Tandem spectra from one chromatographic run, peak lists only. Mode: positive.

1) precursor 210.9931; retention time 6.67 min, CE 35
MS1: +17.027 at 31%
43.0177 <999>
55.0541 <614>
59.0602 <856>
67.0541 <502>
70.0649 <517>
81.0444 <547>
81.0697 <713>
93.0697 <516>
109.1009 <548>
149.0678 <498>

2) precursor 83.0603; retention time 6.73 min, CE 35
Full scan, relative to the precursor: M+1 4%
42.0337 <999>
83.0601 <11>

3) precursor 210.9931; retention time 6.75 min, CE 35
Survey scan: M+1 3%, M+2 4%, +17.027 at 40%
43.0178 <999>
55.0541 <618>
57.0695 <398>
59.0602 <922>
67.0541 <507>
81.0697 <476>
93.0698 <579>
95.0602 <654>
95.0852 <522>
134.9724 <542>

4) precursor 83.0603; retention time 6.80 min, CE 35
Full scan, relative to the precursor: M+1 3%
42.0337 <999>
83.0601 <12>

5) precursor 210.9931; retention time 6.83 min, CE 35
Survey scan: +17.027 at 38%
43.0177 <999>
55.0541 <340>
59.0602 <667>
72.8874 <302>
79.0540 <490>
81.0695 <363>
95.0853 <668>
134.9719 <384>
165.8789 <379>

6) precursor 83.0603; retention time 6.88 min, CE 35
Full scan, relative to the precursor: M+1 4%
42.0337 <999>
83.0601 <12>

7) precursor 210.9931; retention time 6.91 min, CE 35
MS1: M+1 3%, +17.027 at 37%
43.0178 <999>
55.0541 <641>
60.0126 <352>
81.0701 <399>
82.9410 <348>
95.0853 <674>
111.0807 <454>
134.9726 <512>
189.0460 <332>

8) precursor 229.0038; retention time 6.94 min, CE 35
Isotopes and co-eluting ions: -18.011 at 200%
43.0178 <555>
57.0698 <611>
60.0442 <915>
81.0697 <540>
85.9453 <430>
95.0853 <888>
109.1011 <450>
127.9557 <483>
145.9662 <999>
205.9873 <434>

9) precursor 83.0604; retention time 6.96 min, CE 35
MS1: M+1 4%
42.0337 <999>
83.0601 <12>

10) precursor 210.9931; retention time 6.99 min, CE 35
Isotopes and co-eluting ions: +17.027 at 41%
43.0177 <999>
59.0603 <656>
70.0650 <606>
74.1056 <395>
81.0696 <514>
86.9414 <381>
93.0697 <542>
95.0853 <958>
134.9721 <521>
151.1223 <566>

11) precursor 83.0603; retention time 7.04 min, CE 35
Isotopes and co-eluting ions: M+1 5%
42.0337 <999>
83.0601 <12>

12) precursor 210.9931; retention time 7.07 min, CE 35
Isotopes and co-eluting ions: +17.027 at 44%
43.0177 <919>
46.0460 <500>
59.0601 <894>
67.0541 <996>
70.0649 <841>
81.0696 <999>
91.8586 <527>
95.0854 <551>
111.0798 <582>
134.9726 <865>

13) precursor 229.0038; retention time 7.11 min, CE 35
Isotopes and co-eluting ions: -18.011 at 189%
43.0177 <709>
57.0697 <639>
60.0442 <999>
67.0540 <756>
95.0855 <860>
127.9555 <596>
145.9660 <987>
163.9770 <583>
188.9766 <662>
205.9875 <576>

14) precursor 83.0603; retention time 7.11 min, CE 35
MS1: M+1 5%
42.0337 <999>

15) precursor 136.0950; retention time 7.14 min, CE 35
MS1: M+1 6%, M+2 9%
91.0539 <28>
92.0573 <999>
119.0347 <16>
119.0681 <65>
136.0947 <397>

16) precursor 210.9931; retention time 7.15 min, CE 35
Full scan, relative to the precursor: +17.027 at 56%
42.0642 <452>
43.0178 <999>
44.0494 <546>
55.0541 <613>
66.9159 <462>
95.0490 <589>
140.0609 <591>
179.1496 <506>
192.2219 <500>

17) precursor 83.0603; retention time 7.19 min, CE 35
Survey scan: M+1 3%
42.0337 <999>

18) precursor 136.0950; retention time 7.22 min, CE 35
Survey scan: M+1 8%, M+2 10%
91.0540 <29>
92.0573 <999>
119.0348 <12>
119.0682 <65>
136.0947 <402>

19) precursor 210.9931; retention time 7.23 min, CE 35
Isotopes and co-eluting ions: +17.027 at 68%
43.0177 <811>
67.0541 <612>
81.0697 <999>
87.0102 <573>
109.1426 <547>
135.9593 <534>
151.1232 <614>
152.1256 <690>
172.0974 <560>
207.0752 <511>

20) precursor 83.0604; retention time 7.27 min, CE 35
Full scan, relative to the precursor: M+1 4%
42.0337 <999>

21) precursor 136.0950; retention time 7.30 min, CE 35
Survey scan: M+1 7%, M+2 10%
91.0540 <30>
92.0574 <999>
119.0350 <15>
119.0683 <71>
136.0948 <416>

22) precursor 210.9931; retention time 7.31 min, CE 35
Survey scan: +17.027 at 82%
43.0178 <843>
55.0540 <807>
59.0602 <999>
89.9110 <651>
134.9725 <760>

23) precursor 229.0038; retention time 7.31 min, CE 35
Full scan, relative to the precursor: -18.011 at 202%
43.0178 <805>
59.0602 <963>
81.0699 <999>
85.9453 <627>
95.0853 <780>
145.9665 <934>
146.9669 <862>
164.9781 <791>
188.2188 <590>
195.8803 <601>

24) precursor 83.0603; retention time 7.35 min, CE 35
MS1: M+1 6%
42.0337 <999>

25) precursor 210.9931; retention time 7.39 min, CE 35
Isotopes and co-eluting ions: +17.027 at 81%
46.2613 <951>
50.7254 <889>
53.8039 <767>
54.2187 <789>
65.8192 <910>
72.6269 <799>
82.6537 <961>
123.4878 <856>
179.5670 <976>
182.8527 <999>

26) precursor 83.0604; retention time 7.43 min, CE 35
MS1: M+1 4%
42.0337 <999>

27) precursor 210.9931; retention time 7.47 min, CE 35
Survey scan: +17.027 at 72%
43.0177 <846>
134.9724 <792>
145.1590 <804>
151.1223 <909>
180.0645 <999>
182.7832 <767>

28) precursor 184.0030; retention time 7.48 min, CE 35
55.0541 <303>
59.0601 <775>
59.9301 <307>
86.0962 <999>
95.0349 <311>
100.9130 <315>
101.9497 <350>
124.9997 <383>
149.9099 <320>
159.8990 <331>

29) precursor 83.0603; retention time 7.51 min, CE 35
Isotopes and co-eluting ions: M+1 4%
42.0337 <999>

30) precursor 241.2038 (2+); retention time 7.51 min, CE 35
58.0650 <999>
59.0602 <262>
81.0697 <212>
98.9751 <756>
116.9717 <244>
116.9857 <355>
123.1166 <237>
157.9744 <239>
241.2035 <620>
342.2636 <257>

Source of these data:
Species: Homo sapiens
Mass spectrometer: Thermo Orbitrap Fusion Lumos Tribrid
Sample: treatment: untreated control; material: CAR-T cells; health: leukemia, short-term responder to CD19 CAR T therapy; method: HILIC positive mode; outcome: Short term responders
Dataset: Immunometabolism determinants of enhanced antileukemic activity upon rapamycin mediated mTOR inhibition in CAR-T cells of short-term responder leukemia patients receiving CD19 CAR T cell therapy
